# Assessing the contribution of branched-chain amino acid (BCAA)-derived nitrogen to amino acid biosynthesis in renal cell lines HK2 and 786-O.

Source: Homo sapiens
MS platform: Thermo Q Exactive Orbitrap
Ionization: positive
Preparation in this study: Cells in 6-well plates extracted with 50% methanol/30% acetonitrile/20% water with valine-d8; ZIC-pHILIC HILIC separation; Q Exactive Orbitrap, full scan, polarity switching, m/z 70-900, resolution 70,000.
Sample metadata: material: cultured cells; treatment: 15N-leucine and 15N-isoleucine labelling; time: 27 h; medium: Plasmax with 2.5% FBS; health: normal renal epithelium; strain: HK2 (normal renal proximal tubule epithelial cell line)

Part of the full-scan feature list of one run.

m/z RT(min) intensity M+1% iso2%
712.217 13.01 4.0e5 60 -
712.502 13.01 1.9e5 - -
340.080 13.01 1.5e5 - -
550.506 13.01 1.0e5 - -
616.441 13.01 9.6e4 - -
238.037 13.03 3.4e5 - -
480.841 13.03 1.1e5 - -
261.159 13.03 1.1e5 - -
612.182 13.03 9.0e4 - -
712.147 13.05 2.7e5 - -
746.095 13.07 3.6e5 33 -
711.931 13.07 2.3e5 - -
175.143 13.07 1.9e5 - -
170.117 13.07 1.7e5 - -
215.163 13.07 1.2e5 - -
129.065 13.07 9.9e4 - -
712.787 13.09 2.4e5 - -
260.221 13.09 2.3e5 - -
712.859 13.09 2.0e5 - -
257.148 13.09 1.5e5 - -
664.605 13.09 1.5e5 - -
665.335 13.09 1.2e5 - -
89.059 13.09 1.1e5 - -
304.211 13.09 9.4e4 - -
444.030 13.13 2.0e5 - -
622.814 13.13 1.3e5 - -
622.440 13.15 3.6e5 - -
712.931 13.15 3.1e5 - -
711.644 13.15 2.6e5 - -
713.644 13.15 1.2e5 - -
664.938 13.15 1.1e5 - -
160.096 13.15 1.0e5 - -
590.087 13.15 9.7e4 - -
622.190 13.17 8.6e5 - -
709.645 13.17 6.2e5 - -
712.289 13.17 1.9e5 - -
724.071 13.17 1.0e5 - -
213.159 13.17 9.1e4 - -
621.441 13.19 1.2e6 78 -
711.072 13.19 1.1e6 34 -
